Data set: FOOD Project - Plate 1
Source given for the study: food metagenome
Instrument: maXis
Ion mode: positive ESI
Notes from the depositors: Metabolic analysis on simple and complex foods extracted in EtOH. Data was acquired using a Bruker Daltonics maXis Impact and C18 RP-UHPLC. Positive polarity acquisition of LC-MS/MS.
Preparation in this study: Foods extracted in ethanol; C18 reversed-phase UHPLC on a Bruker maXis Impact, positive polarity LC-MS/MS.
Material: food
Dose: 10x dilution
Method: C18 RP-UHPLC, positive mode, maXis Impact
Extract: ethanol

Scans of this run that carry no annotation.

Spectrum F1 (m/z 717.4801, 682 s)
- W, <15%: 715.552; 284.268; 715.462; 715.801; 239.237; 311.295
- M, 15-50%: 283.265
- S, >50%: 717.481

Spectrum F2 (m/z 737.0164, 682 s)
- W, <15%: 239.238; 311.295
- M, 15-50%: 284.270
- S, >50%: 283.265

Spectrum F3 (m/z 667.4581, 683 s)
- W, <15%: 447.295; 505.338; 389.252; 438.291; 563.383; 621.421; 409.264; 380.245; 467.314
- S, >50%: 667.458

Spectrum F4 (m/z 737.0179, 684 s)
- W, <15%: 239.238; 311.298; 411.311; 133.088
- M, 15-50%: 284.269
- S, >50%: 283.264

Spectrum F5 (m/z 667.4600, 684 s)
- W, <15%: 409.271; 447.293; 438.291; 621.424; 389.253; 496.338; 438.792; 505.338; 233.175
- S, >50%: 667.460

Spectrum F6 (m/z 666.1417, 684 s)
- M, 15-50%: 496.333; 117.091; 157.103; 409.769; 467.312
- S, >50%: 447.296; 563.382; 621.423; 389.251; 438.289

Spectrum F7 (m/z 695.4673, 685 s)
- W, <15%: 693.463; 692.959; 284.268; 311.293; 693.203; 667.447; 639.502
- M, 15-50%: 283.263
- S, >50%: 695.466

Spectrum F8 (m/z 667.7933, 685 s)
- W, <15%: 467.311; 447.295; 409.270; 505.336; 621.423; 438.287; 175.133; 496.332; 117.091
- S, >50%: 667.794

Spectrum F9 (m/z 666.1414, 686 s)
- M, 15-50%: 467.814; 467.306
- S, >50%: 409.268; 621.421; 505.337; 438.293; 447.293; 380.247; 389.253; 563.382

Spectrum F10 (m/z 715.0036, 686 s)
- W, <15%: 311.296; 239.238; 667.452; 668.124; 667.788; 133.086; 89.059; 411.310
- M, 15-50%: 284.268
- S, >50%: 283.264

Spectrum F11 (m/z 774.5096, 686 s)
- W, <15%: 771.036; 309.278; 740.997; 284.268; 770.528
- M, 15-50%: 283.263; 739.995; 740.500
- S, >50%: 774.514; 739.496

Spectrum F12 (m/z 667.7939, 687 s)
- W, <15%: 447.295; 409.270; 389.253; 621.421; 380.248; 467.313; 438.291; 505.334; 563.376
- S, >50%: 667.794

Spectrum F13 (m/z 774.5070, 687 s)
- W, <15%: 740.504; 771.032; 284.266; 741.004; 741.508; 772.038
- M, 15-50%: 739.495; 739.998
- S, >50%: 774.515; 283.266

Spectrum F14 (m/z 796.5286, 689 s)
- W, <15%: 284.267; 794.536; 762.012; 761.511; 794.045; 794.218; 762.507
- M, 15-50%: 283.265
- S, >50%: 796.529

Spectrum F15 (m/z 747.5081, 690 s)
- W, <15%: 745.823; 717.470; 744.482; 283.223
- M, 15-50%: 745.147; 745.481; 744.810; 284.266
- S, >50%: 747.507; 283.266

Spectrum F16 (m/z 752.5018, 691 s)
- W, <15%: 284.268; 749.028; 718.486; 749.517; 718.991; 717.477; 239.244; 750.022
- M, 15-50%: 283.264
- S, >50%: 752.503

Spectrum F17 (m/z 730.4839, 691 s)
- W, <15%: 685.440; 284.269; 311.296
- M, 15-50%: 283.265; 687.447
- S, >50%: 730.487; 686.442

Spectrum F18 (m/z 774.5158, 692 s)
- W, <15%: 284.269; 772.542
- M, 15-50%: 283.265
- S, >50%: 774.514

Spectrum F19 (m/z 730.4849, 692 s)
- W, <15%: 284.271; 688.443
- M, 15-50%: 687.447; 283.266; 685.435
- S, >50%: 686.442; 730.486

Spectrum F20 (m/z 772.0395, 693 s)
- W, <15%: 769.010; 770.030; 311.294; 133.086; 768.493; 740.997; 772.041
- M, 15-50%: 769.522; 284.267
- S, >50%: 283.264

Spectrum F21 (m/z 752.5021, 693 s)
- W, <15%: 284.268; 750.520
- M, 15-50%: 283.265
- S, >50%: 752.503

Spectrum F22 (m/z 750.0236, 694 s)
- W, <15%: 747.510; 748.012
- M, 15-50%: 284.268
- S, >50%: 283.265

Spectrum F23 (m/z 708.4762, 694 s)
- W, <15%: 284.267; 607.394; 285.271; 663.453; 311.291; 495.268; 686.798
- M, 15-50%: 283.263
- S, >50%: 708.475

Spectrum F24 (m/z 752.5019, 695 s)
- W, <15%: 284.269; 730.141; 730.471; 730.797; 731.142; 750.024; 285.270
- M, 15-50%: 283.265
- S, >50%: 752.502

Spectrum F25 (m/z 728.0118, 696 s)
- W, <15%: 725.495; 685.440
- M, 15-50%: 284.268
- S, >50%: 283.264

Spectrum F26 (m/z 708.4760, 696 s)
- W, <15%: 284.268; 686.109; 686.801; 285.268
- M, 15-50%: 283.265
- S, >50%: 708.474

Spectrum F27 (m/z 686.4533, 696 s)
- W, <15%: 284.266; 668.127; 667.460; 667.788
- M, 15-50%: 283.265
- S, >50%: 686.459

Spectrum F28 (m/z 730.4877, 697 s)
- W, <15%: 284.267; 311.294
- M, 15-50%: 283.264
- S, >50%: 730.487

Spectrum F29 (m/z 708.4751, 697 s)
- W, <15%: 284.268
- M, 15-50%: 283.264
- S, >50%: 708.475

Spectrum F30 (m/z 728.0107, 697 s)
- W, <15%: 725.496; 726.000
- M, 15-50%: 284.268
- S, >50%: 283.265

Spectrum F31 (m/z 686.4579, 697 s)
- W, <15%: 284.267; 311.292; 467.307; 447.291; 438.281; 380.245; 389.248; 505.335
- M, 15-50%: 283.265
- S, >50%: 686.460

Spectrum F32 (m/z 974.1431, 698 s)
- W, <15%: 311.296; 284.268; 312.299; 971.658; 972.167; 133.085; 908.108; 971.166
- M, 15-50%: 283.263
- S, >50%: 974.145

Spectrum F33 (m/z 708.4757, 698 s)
- W, <15%: 284.267
- M, 15-50%: 283.265
- S, >50%: 708.476

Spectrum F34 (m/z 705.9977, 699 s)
- M, 15-50%: 284.268
- S, >50%: 283.265

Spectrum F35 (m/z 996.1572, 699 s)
- W, <15%: 312.300; 284.267; 993.681; 133.087; 930.116; 993.182; 929.617
- M, 15-50%: 311.296; 283.264
- S, >50%: 996.158

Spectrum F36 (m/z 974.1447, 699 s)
- W, <15%: 312.300; 284.268; 971.667; 133.087; 907.608; 971.165; 972.154
- M, 15-50%: 311.296; 283.264
- S, >50%: 974.145

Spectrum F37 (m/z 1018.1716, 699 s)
- W, <15%: 951.632; 952.131; 312.300; 284.268; 952.640; 1015.686; 133.086
- M, 15-50%: 311.296; 283.264
- S, >50%: 1018.171

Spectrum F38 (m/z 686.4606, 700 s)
- W, <15%: 284.268
- M, 15-50%: 283.265
- S, >50%: 686.462

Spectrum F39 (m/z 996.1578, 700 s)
- W, <15%: 312.301; 284.268; 993.677; 930.122; 133.086; 993.175; 929.615
- M, 15-50%: 311.296; 283.264
- S, >50%: 996.158

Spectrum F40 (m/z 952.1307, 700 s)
- W, <15%: 311.296; 312.299; 284.268; 949.650; 133.086; 950.149; 949.150; 177.113
- M, 15-50%: 283.264
- S, >50%: 952.131

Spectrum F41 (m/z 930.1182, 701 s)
- W, <15%: 312.300; 284.268; 927.633; 133.086; 928.136; 927.132; 177.113
- M, 15-50%: 311.296; 283.264
- S, >50%: 930.117

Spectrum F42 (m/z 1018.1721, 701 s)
- W, <15%: 952.130; 951.629; 952.633; 312.299; 284.267; 1015.698; 133.086
- M, 15-50%: 311.296; 283.265
- S, >50%: 1018.171

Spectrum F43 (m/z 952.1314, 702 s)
- W, <15%: 312.299; 284.267; 949.655; 133.086; 949.151; 950.154; 177.112
- M, 15-50%: 311.296; 283.264
- S, >50%: 952.131

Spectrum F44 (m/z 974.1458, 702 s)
- W, <15%: 283.264; 311.296; 312.299; 284.268; 971.667; 133.086; 971.164; 907.599; 908.106
- S, >50%: 974.144

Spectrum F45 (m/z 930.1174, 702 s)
- W, <15%: 311.296; 283.264; 312.299; 284.267; 927.637; 133.086; 927.139; 928.139; 481.263
- S, >50%: 930.117

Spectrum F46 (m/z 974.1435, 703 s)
- W, <15%: 283.265; 312.299; 284.267; 907.603; 908.111; 133.086; 971.662; 971.164
- M, 15-50%: 311.295
- S, >50%: 974.143

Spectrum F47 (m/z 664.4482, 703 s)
- W, <15%: 284.268; 661.538
- M, 15-50%: 283.265
- S, >50%: 664.448

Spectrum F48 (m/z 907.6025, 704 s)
- W, <15%: 312.299; 284.267; 905.121; 133.086; 905.626; 177.113
- M, 15-50%: 283.264; 311.296
- S, >50%: 907.602

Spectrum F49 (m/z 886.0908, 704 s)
- W, <15%: 311.296; 312.298; 284.267; 883.613; 133.086; 884.103; 884.582; 437.236
- M, 15-50%: 283.264
- S, >50%: 886.091

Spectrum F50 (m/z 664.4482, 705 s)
- W, <15%: 284.267
- M, 15-50%: 283.265
- S, >50%: 664.447

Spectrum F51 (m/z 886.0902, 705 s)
- W, <15%: 311.296; 312.300; 284.269; 133.087; 883.614; 393.212
- M, 15-50%: 283.264
- S, >50%: 886.091

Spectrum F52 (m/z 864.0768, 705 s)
- W, <15%: 283.265; 311.297; 312.299; 284.269; 133.085; 861.583; 481.259; 862.562; 313.300
- S, >50%: 864.078

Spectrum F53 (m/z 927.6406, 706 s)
- W, <15%: 927.638; 133.085; 177.113; 89.060; 525.291
- M, 15-50%: 312.299; 284.267
- S, >50%: 311.296; 283.264

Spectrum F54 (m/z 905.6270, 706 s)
- W, <15%: 905.629; 133.086; 89.059; 481.259
- M, 15-50%: 312.298; 284.268
- S, >50%: 283.265; 311.295

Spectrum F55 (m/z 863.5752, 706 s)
- W, <15%: 311.296; 284.268; 312.298; 133.085; 437.238; 89.060
- M, 15-50%: 283.264
- S, >50%: 863.576

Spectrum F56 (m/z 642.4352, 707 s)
- W, <15%: 283.265; 284.268; 239.235
- S, >50%: 642.435

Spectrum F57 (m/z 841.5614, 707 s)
- W, <15%: 283.265; 311.295; 312.297; 284.268; 133.084; 839.573; 393.210; 349.180; 89.059
- S, >50%: 841.563

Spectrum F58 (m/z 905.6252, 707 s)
- W, <15%: 133.086; 905.624; 177.113; 481.265; 239.238
- M, 15-50%: 284.268; 312.298
- S, >50%: 311.296; 283.264

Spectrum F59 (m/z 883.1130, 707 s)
- W, <15%: 133.087; 883.111; 481.261
- M, 15-50%: 284.267; 312.298
- S, >50%: 311.295; 283.264

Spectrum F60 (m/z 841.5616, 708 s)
- W, <15%: 283.264; 311.296; 284.268; 312.297; 133.084; 89.058; 481.264; 437.237
- S, >50%: 841.562

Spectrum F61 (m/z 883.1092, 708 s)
- W, <15%: 133.086; 89.061; 883.097; 177.112
- M, 15-50%: 312.299; 284.268
- S, >50%: 311.296; 283.264

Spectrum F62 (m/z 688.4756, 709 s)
- W, <15%: 686.962; 284.269; 686.898; 438.294
- M, 15-50%: 686.805; 283.263; 686.464
- S, >50%: 688.478

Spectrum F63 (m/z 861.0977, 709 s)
- W, <15%: 133.085; 861.097; 239.238
- M, 15-50%: 312.299; 284.269
- S, >50%: 311.295; 283.264

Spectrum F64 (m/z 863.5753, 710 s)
- W, <15%: 283.264; 311.296; 312.300; 284.268; 133.086; 861.089
- S, >50%: 863.575

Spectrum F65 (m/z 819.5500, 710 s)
- W, <15%: 283.263; 311.296; 312.300; 284.267; 239.237; 313.301; 95.086; 393.206; 267.271
- S, >50%: 819.549

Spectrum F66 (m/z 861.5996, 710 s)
- W, <15%: 133.086
- M, 15-50%: 284.268; 312.299
- S, >50%: 283.264; 311.296

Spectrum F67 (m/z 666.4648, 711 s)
- W, <15%: 664.448; 664.951; 284.268
- M, 15-50%: 283.264
- S, >50%: 666.464

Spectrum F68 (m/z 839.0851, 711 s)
- W, <15%: 133.086; 239.238
- M, 15-50%: 312.299; 284.268
- S, >50%: 283.264; 311.296

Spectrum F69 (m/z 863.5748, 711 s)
- W, <15%: 311.295; 283.264; 312.299; 284.267; 239.238; 133.086; 861.093; 861.594; 437.236
- S, >50%: 863.575

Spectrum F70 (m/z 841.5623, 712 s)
- W, <15%: 311.295; 283.264; 284.267; 312.299; 133.086; 239.237
- S, >50%: 841.562

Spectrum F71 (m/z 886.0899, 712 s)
- W, <15%: 311.296; 283.264; 312.299; 284.267; 133.086; 819.551; 883.610; 820.053
- S, >50%: 886.091

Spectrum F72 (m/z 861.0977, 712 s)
- W, <15%: 133.087; 89.060; 861.099; 239.238; 437.239
- M, 15-50%: 312.299; 284.268
- S, >50%: 311.295; 283.264

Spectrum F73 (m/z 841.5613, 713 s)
- W, <15%: 311.295; 283.264; 284.267; 312.300; 239.238; 133.087; 437.237
- S, >50%: 841.562

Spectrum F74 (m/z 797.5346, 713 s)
- W, <15%: 283.263; 311.296; 284.265; 312.298; 133.086; 239.236; 437.237
- S, >50%: 797.535

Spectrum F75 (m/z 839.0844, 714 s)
- W, <15%: 133.086; 481.269; 437.238; 313.300
- M, 15-50%: 312.298; 284.268
- S, >50%: 311.296; 283.264

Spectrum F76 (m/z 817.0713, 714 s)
- W, <15%: 133.086; 239.238; 313.301; 109.101
- M, 15-50%: 284.268; 312.299
- S, >50%: 283.264; 311.295

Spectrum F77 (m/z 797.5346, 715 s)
- W, <15%: 311.295; 283.264; 312.299; 284.267; 239.237; 267.274; 89.060
- S, >50%: 797.535

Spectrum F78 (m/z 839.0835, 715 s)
- W, <15%: 133.085; 239.240; 481.262; 89.060; 177.113
- M, 15-50%: 312.299; 284.267
- S, >50%: 311.296; 283.264

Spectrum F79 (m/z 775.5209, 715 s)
- W, <15%: 311.296; 283.264; 312.297; 284.268; 437.239; 133.086; 660.478
- S, >50%: 775.522

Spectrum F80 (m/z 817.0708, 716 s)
- W, <15%: 133.086; 239.239
- M, 15-50%: 312.298; 284.270
- S, >50%: 283.265; 311.295

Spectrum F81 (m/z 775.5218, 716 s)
- W, <15%: 283.264; 311.296; 312.298; 284.268; 109.102; 239.237; 133.085
- S, >50%: 775.522

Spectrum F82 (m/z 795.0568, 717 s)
- W, <15%: 133.087; 267.268; 239.236; 437.235; 95.087
- M, 15-50%: 312.298; 284.267
- S, >50%: 283.264; 311.295

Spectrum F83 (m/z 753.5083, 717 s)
- W, <15%: 311.297; 283.265; 312.300; 284.267; 239.235; 267.268; 71.085; 311.258; 455.333
- S, >50%: 753.508

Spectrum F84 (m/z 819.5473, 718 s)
- W, <15%: 311.295; 283.264; 312.299; 284.267; 133.086; 437.235; 393.211; 267.269
- S, >50%: 819.548

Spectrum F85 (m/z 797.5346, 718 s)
- W, <15%: 283.265; 311.296; 312.299; 284.268; 239.238
- S, >50%: 797.535

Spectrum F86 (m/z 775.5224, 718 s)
- W, <15%: 283.264; 311.296; 284.268; 312.298; 239.237; 267.266
- S, >50%: 775.522

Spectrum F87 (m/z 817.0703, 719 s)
- W, <15%: 133.086; 437.236; 239.237; 481.262
- M, 15-50%: 312.299; 284.267
- S, >50%: 311.295; 283.264

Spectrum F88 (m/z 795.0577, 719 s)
- W, <15%: 133.086; 393.213; 437.235; 267.267; 239.239
- M, 15-50%: 312.300; 284.267
- S, >50%: 311.295; 283.264

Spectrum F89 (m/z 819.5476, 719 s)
- W, <15%: 311.296; 283.264; 312.298; 284.267; 753.508; 754.013; 133.086; 437.237; 481.263
- S, >50%: 819.548

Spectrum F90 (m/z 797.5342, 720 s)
- W, <15%: 311.295; 283.264; 312.299; 284.268; 239.238
- S, >50%: 797.534

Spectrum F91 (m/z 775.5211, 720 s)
- W, <15%: 311.295; 283.264; 312.297; 284.267; 437.232; 313.301; 267.269
- S, >50%: 775.521

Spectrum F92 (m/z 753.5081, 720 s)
- W, <15%: 283.263; 311.296; 284.268; 312.300; 267.268; 239.234; 109.102; 393.211
- S, >50%: 753.508

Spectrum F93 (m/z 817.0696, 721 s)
- W, <15%: 753.506; 133.087; 481.264; 754.007; 437.235; 89.060
- M, 15-50%: 284.266; 312.298
- S, >50%: 311.295; 283.264

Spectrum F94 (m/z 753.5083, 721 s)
- W, <15%: 311.295; 283.264; 312.298; 284.267; 239.238; 109.101; 393.210; 730.484
- S, >50%: 753.508

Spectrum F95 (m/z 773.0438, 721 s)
- W, <15%: 239.240; 133.086; 267.269; 769.863
- M, 15-50%: 284.267; 312.298
- S, >50%: 283.263; 311.295

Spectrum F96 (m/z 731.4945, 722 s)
- W, <15%: 283.264; 311.296; 706.488; 706.151; 312.298; 706.819; 284.267; 707.155; 707.494
- S, >50%: 731.496

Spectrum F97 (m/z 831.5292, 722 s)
- W, <15%: 311.296; 799.542; 283.265; 775.521
- M, 15-50%: 799.036
- S, >50%: 797.534; 798.036; 798.538

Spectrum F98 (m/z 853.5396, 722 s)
- W, <15%: 798.036; 821.551; 797.534; 311.295; 850.061
- M, 15-50%: 821.053
- S, >50%: 819.549; 820.050; 820.550

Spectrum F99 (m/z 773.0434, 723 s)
- W, <15%: 133.086; 89.059; 95.084
- M, 15-50%: 284.267; 312.300
- S, >50%: 283.264; 311.296

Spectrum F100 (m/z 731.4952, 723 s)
- W, <15%: 283.263; 311.295; 706.486; 706.153; 706.814; 312.301; 707.155; 284.265; 707.492
- S, >50%: 731.495

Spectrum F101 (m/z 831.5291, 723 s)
- W, <15%: 311.296; 799.542; 283.264; 828.051; 775.523
- M, 15-50%: 799.040
- S, >50%: 797.534; 798.037; 798.539

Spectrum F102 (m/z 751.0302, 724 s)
- W, <15%: 437.237; 239.239; 95.086; 267.272
- M, 15-50%: 284.268; 312.299
- S, >50%: 311.296; 283.264

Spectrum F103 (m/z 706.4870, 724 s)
- W, <15%: 438.289; 409.267; 467.309; 389.250; 679.461; 496.334; 505.336; 380.249; 447.297
- S, >50%: 706.487

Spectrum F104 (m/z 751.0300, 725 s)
- W, <15%: 239.238; 133.085; 267.269; 706.485; 706.153; 393.207
- M, 15-50%: 284.269; 312.298
- S, >50%: 311.295; 283.264

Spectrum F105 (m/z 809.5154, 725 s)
- W, <15%: 311.295; 777.523; 806.049; 283.263
- M, 15-50%: 776.521; 777.026
- S, >50%: 775.522; 776.022

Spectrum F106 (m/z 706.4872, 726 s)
- W, <15%: 438.292; 447.294; 679.461; 563.378; 621.422; 467.309; 380.244; 505.335; 409.270
- S, >50%: 706.487

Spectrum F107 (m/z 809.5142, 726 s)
- W, <15%: 311.294; 283.263; 806.048; 805.550; 777.531; 806.554
- M, 15-50%: 776.527; 777.028
- S, >50%: 775.522; 776.024

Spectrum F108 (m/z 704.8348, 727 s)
- S, >50%: 467.310; 409.271; 525.355; 447.291; 438.289; 389.251; 438.793; 496.332; 679.459; 621.422

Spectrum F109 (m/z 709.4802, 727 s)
- W, <15%: 707.492
- M, 15-50%: 707.155; 709.481
- S, >50%: 706.487; 706.153; 706.822

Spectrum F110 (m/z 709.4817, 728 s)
- W, <15%: 707.488; 707.826
- M, 15-50%: 707.154; 709.481
- S, >50%: 706.487; 706.154; 706.822

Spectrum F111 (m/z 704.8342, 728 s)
- S, >50%: 409.268; 184.073; 438.290; 447.289; 467.314; 621.416; 389.254; 679.463; 311.296; 438.791

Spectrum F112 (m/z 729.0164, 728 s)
- W, <15%: 239.238
- M, 15-50%: 706.155; 706.486; 706.820; 184.074; 312.299; 284.268; 707.160
- S, >50%: 283.265; 311.295

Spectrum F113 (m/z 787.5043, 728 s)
- W, <15%: 164.010
- M, 15-50%: 754.512; 784.491; 311.295; 755.016; 785.494; 283.263; 645.486
- S, >50%: 753.506; 754.009

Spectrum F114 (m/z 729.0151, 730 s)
- W, <15%: 706.487; 146.983; 706.151; 185.078; 706.822; 726.503; 312.302
- M, 15-50%: 311.296; 283.264
- S, >50%: 184.074

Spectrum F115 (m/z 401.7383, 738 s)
- W, <15%: 116.972; 337.205; 387.222
- M, 15-50%: 368.197; 369.211; 172.952; 115.961; 228.978; 154.942
- S, >50%: 367.196
